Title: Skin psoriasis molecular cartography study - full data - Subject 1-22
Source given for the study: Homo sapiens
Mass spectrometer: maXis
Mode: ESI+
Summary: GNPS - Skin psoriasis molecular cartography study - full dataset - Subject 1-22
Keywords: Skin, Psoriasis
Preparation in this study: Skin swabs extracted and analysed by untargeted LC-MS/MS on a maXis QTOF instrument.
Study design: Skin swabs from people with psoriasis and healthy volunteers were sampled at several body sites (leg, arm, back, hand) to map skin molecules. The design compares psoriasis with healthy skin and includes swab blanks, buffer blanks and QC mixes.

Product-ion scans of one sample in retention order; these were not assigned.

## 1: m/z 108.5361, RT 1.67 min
mz <- c(79.9095, 90.4583, 97.5147, 98.0120, 98.5116)
intensity <- c(3, 11, 12, 34, 100)

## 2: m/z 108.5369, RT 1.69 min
mz <- c(77.0496, 86.0032, 96.0109, 98.8878)
intensity <- c(79, 95, 100, 55)

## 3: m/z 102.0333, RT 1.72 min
mz <- c(79.0194, 88.0244, 97.0911)
intensity <- c(63, 100, 9)

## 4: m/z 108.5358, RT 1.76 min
mz <- c(96.0066, 97.5126, 98.5137)
intensity <- c(58, 62, 100)

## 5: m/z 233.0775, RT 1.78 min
mz <- c(95.0858, 107.0849, 123.0409, 129.0509, 172.9543, 175.7894, 179.1128, 197.1167, 213.0797, 217.1077, 233.0780)
intensity <- c(31, 24, 25, 21, 22, 38, 28, 18, 31, 24, 100)

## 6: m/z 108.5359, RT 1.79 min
mz <- c(87.0089, 96.0050, 98.8660)
intensity <- c(90, 100, 32)

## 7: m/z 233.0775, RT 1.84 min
mz <- c(130.0874, 143.1112, 147.0790, 153.0942, 155.0708, 157.1174, 168.9491, 173.0799, 173.1165, 188.1039, 207.0551, 211.9640, 213.9192, 213.9803, 215.0721, 216.1230, 217.1073, 217.1324, 218.1559, 222.2801, 233.0780)
intensity <- c(38, 18, 25, 29, 12, 21, 31, 36, 18, 32, 18, 16, 21, 29, 25, 23, 31, 22, 32, 14, 100)

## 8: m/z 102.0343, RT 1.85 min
mz <- c(79.0168, 88.0225, 91.0263, 97.0274)
intensity <- c(100, 75, 57, 76)

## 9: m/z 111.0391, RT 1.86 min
mz <- c(88.0225, 94.0304, 96.0089, 97.0264, 99.0143)
intensity <- c(46, 57, 23, 100, 74)

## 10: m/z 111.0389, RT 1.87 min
mz <- c(80.0143, 87.0053, 88.0217, 96.0089, 98.0769, 98.9806, 99.0135, 100.0336, 111.0397)
intensity <- c(45, 60, 100, 62, 34, 19, 57, 44, 47)

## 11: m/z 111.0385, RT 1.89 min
mz <- c(79.0181, 87.0035, 88.0393, 96.0089, 99.0143)
intensity <- c(100, 86, 94, 78, 52)

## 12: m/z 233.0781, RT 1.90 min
mz <- c(83.0496, 132.0994, 151.0741, 153.0942, 172.0979, 183.0963, 197.1112, 204.0170, 205.1202, 207.0551, 209.1485, 210.9521, 216.0966, 223.0929, 233.0755)
intensity <- c(38, 19, 34, 21, 29, 40, 25, 30, 40, 35, 31, 22, 20, 40, 100)

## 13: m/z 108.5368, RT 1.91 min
mz <- c(90.9448, 90.9580, 99.0044, 105.0111)
intensity <- c(89, 100, 67, 87)

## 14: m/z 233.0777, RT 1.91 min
mz <- c(111.0439, 120.9812, 151.0717, 155.0733, 157.0850, 165.0264, 169.0808, 178.1351, 178.9293, 189.0757, 192.9441, 198.1228, 205.0689, 216.1551, 217.0064, 217.1148, 217.1412, 233.0757)
intensity <- c(19, 14, 15, 18, 3, 17, 10, 12, 13, 18, 15, 15, 15, 14, 13, 14, 16, 100)

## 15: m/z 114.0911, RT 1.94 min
mz <- c(76.4556, 114.0907)
intensity <- c(16, 100)

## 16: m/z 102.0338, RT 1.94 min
mz <- c(79.0163, 88.0244, 88.8713, 94.0458)
intensity <- c(32, 100, 11, 30)

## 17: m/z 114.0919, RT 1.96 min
mz <- c(113.0641, 113.9601, 114.0619, 114.0919)
intensity <- c(15, 8, 16, 100)

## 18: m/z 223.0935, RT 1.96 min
mz <- c(129.1029, 141.9554, 159.9699, 161.1372, 163.1115, 172.0458, 183.0291, 187.0611, 190.1214, 191.0985, 193.0657, 198.9632, 205.0918, 218.7730, 223.0958)
intensity <- c(40, 33, 100, 22, 48, 56, 56, 48, 39, 12, 43, 44, 48, 5, 100)

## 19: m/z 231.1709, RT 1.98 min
mz <- c(97.0617, 99.0420, 113.0662, 116.9655, 118.0538, 132.1040, 142.0975, 177.1310, 197.1192, 205.0377, 212.1580, 227.0566, 231.1729)
intensity <- c(28, 44, 44, 45, 47, 38, 38, 29, 36, 42, 33, 31, 100)

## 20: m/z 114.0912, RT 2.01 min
mz <- c(82.9935, 114.0919)
intensity <- c(34, 100)

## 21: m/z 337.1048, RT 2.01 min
mz <- c(176.0822, 181.0871, 202.0794, 208.0690, 221.1434, 223.1048, 228.9777, 245.0896, 250.0253, 265.1404, 296.0581, 301.0455, 306.1650, 319.1172, 321.0556, 337.1054)
intensity <- c(28, 36, 35, 28, 36, 45, 47, 21, 34, 27, 27, 16, 32, 33, 27, 100)

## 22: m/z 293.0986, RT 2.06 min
mz <- c(114.0645, 128.0704, 132.0674, 136.0864, 139.0335, 142.1686, 146.0830, 156.9156, 158.0782, 160.0608, 160.9858, 166.0908, 168.0716, 173.1165, 178.0712, 179.0703, 180.0692, 183.0963, 228.1662, 241.2024, 275.2535, 276.1832, 278.0973)
intensity <- c(51, 34, 49, 43, 36, 28, 39, 27, 38, 100, 30, 41, 28, 35, 39, 39, 48, 34, 28, 34, 14, 41, 26)

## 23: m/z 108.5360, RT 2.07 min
mz <- c(90.9486, 96.0089, 98.5129, 103.2604)
intensity <- c(20, 26, 100, 14)

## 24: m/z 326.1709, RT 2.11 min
mz <- c(110.0720, 117.9783, 129.1007, 131.9784, 138.1256, 147.1056, 168.0769, 173.0015, 175.0365, 195.0569, 197.0555, 204.0029, 215.1043, 229.0771, 240.0277, 262.1548, 265.1632, 280.1590, 282.0932, 285.0659, 285.2754, 293.0523, 302.1435, 303.2883, 307.1434, 307.1712, 310.1924, 311.1876, 323.7721, 326.1748)
intensity <- c(27, 11, 22, 13, 10, 24, 22, 22, 25, 27, 17, 29, 23, 18, 22, 19, 20, 46, 30, 31, 26, 26, 25, 12, 14, 25, 8, 23, 22, 100)

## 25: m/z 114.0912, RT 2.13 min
mz <- c(113.0240, 113.0599, 114.0683, 114.0920)
intensity <- c(14, 17, 8, 100)

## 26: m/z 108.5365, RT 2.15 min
mz <- c(86.8070, 90.9524, 96.0131, 97.5120, 98.5113, 99.9482)
intensity <- c(28, 20, 22, 30, 100, 25)

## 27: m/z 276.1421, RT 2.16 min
mz <- c(97.0343, 99.0440, 104.0681, 105.0744, 116.0360, 146.0754, 162.0408, 169.0887, 179.0863, 184.1740, 189.1305, 198.1173, 199.0950, 205.0861, 205.1117, 215.0139, 217.1032, 223.1375, 225.1167, 228.1573, 230.1404, 241.1419, 242.1420, 256.8516, 256.8867, 257.0396, 257.9551, 259.0771, 259.1443)
intensity <- c(37, 34, 38, 41, 100, 8, 18, 38, 35, 32, 5, 26, 22, 5, 28, 27, 21, 37, 36, 37, 15, 23, 28, 20, 25, 23, 18, 20, 30)

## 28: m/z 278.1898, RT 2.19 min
mz <- c(80.9454, 125.0936, 147.0838, 169.0913, 171.9520, 178.1352, 187.9786, 189.9899, 205.1089, 207.1067, 207.1400, 217.1091, 217.1530, 218.9790, 227.1316, 231.1307, 233.1312, 238.1864, 243.1601, 254.0493, 256.0908, 270.1294, 274.9603, 278.1874)
intensity <- c(38, 43, 24, 54, 24, 44, 44, 29, 34, 20, 35, 50, 29, 40, 53, 47, 100, 41, 44, 36, 37, 28, 47, 64)

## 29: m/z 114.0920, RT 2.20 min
mz <- c(91.8076, 114.0920)
intensity <- c(12, 100)

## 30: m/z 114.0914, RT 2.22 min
mz <- c(113.9580, 114.0908)
intensity <- c(18, 100)

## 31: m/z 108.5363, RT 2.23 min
mz <- c(87.0053, 87.1073, 89.9617, 98.0120, 101.9155)
intensity <- c(100, 21, 76, 91, 21)

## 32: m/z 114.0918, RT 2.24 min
mz <- c(79.0552, 114.0921)
intensity <- c(18, 100)

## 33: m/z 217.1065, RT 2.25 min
mz <- c(81.9590, 83.0533, 133.9199, 139.0735, 145.0800, 147.0453, 153.0574, 153.0918, 155.0719, 180.0747, 181.0898, 183.1084, 183.1717, 197.0443, 201.1057, 201.1818, 217.1040)
intensity <- c(16, 51, 41, 32, 30, 30, 41, 28, 36, 22, 51, 53, 5, 26, 48, 27, 100)

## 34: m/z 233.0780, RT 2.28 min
mz <- c(95.0452, 111.0439, 112.0475, 121.0621, 159.9709, 164.0243, 173.0787, 175.0706, 183.0694, 192.1084, 197.1196, 198.1424, 202.0483, 206.0951, 215.1217, 215.1450, 216.1522, 216.1785, 217.1079, 217.1441, 219.1407)
intensity <- c(20, 31, 22, 18, 17, 38, 60, 26, 27, 21, 23, 23, 24, 29, 22, 31, 30, 10, 100, 27, 11)

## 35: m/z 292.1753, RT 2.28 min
mz <- c(80.0891, 97.0636, 102.0539, 110.0699, 112.8423, 132.0638, 133.0700, 145.0464, 146.0826, 149.0941, 156.1148, 160.0601, 161.0648, 169.1196, 178.0690, 179.0744, 187.1127, 187.1916, 193.0601, 193.1320, 202.1105, 221.0518, 226.1498, 237.8795, 243.1483, 250.1793, 258.2137, 261.0710, 275.0392, 276.1779, 276.9250, 290.1836)
intensity <- c(25, 24, 7, 27, 19, 12, 22, 31, 23, 12, 21, 37, 20, 17, 100, 18, 15, 11, 16, 27, 24, 26, 22, 20, 31, 20, 22, 20, 5, 35, 12, 17)

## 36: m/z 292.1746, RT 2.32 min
mz <- c(88.0375, 114.0620, 114.0896, 116.0665, 119.0886, 132.0692, 134.0419, 139.0806, 142.0858, 145.0537, 146.0853, 154.9992, 160.0605, 163.0787, 163.1142, 166.9808, 178.0702, 179.0385, 179.0705, 185.0789, 225.9796, 226.1470, 245.0992, 246.1772, 248.8042, 249.0802, 251.2057, 257.0685, 257.1513, 258.1597, 273.1814, 274.1665, 276.1831, 276.8426, 281.1826, 292.1753)
intensity <- c(15, 21, 16, 22, 21, 20, 12, 16, 16, 17, 15, 13, 91, 17, 23, 17, 51, 27, 30, 26, 25, 22, 20, 21, 18, 16, 16, 15, 19, 21, 24, 12, 23, 27, 22, 100)

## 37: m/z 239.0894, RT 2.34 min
mz <- c(81.0688, 89.0626, 96.9677, 99.0776, 105.0336, 143.1017, 157.8309, 162.0571, 163.0818, 163.1141, 165.0928, 178.9294, 181.0845, 183.0614, 183.1018, 185.0545, 189.9844, 193.0491, 196.9885, 203.1038, 203.1434, 221.1258, 221.1494, 232.2805, 237.1658, 239.0887)
intensity <- c(7, 9, 2, 6, 9, 10, 8, 6, 9, 6, 7, 5, 11, 7, 7, 5, 5, 7, 8, 5, 8, 6, 3, 9, 4, 100)

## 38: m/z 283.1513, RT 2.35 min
mz <- c(95.0607, 107.0870, 113.0959, 134.0234, 183.1066, 191.1068, 196.0994, 201.0465, 209.1228, 219.1407, 249.1428, 251.0889, 253.0774, 253.2988, 259.8936, 265.0758, 265.1437, 265.2473, 268.0781, 270.9141, 281.1324, 283.1495)
intensity <- c(30, 40, 29, 33, 57, 27, 33, 29, 38, 45, 20, 31, 13, 17, 24, 39, 41, 27, 41, 27, 37, 100)

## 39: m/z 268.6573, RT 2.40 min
mz <- c(99.0493, 102.8911, 104.0681, 111.1131, 120.0733, 121.0643, 128.0592, 129.1007, 139.1133, 140.0669, 159.0796, 173.0956, 174.0988, 191.1068, 193.1237, 205.0747, 209.1170, 212.7520, 225.1167, 232.1351, 235.1342, 241.1161, 244.0078, 249.1177, 250.1134, 253.1676, 267.0895, 267.1189)
intensity <- c(100, 56, 22, 38, 33, 44, 29, 32, 35, 34, 24, 38, 30, 44, 26, 33, 36, 11, 30, 31, 23, 24, 13, 38, 48, 35, 26, 17)

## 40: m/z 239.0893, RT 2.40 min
mz <- c(95.0917, 97.1028, 105.0315, 111.0796, 125.0958, 132.0515, 159.1197, 162.0975, 163.0938, 171.0069, 171.9363, 172.9204, 173.0956, 175.0864, 177.1204, 181.0871, 181.1272, 195.0596, 195.1235, 195.8378, 202.1077, 203.1037, 203.1221, 203.1547, 205.1174, 207.8196, 211.0966, 215.2442, 217.2027, 221.0902, 221.1198, 223.0929, 223.1405, 228.1272, 236.9851, 239.0897)
intensity <- c(5, 2, 4, 3, 4, 4, 4, 3, 3, 4, 3, 2, 3, 5, 3, 3, 6, 3, 3, 2, 4, 3, 2, 3, 4, 4, 4, 6, 3, 3, 2, 2, 3, 2, 4, 100)
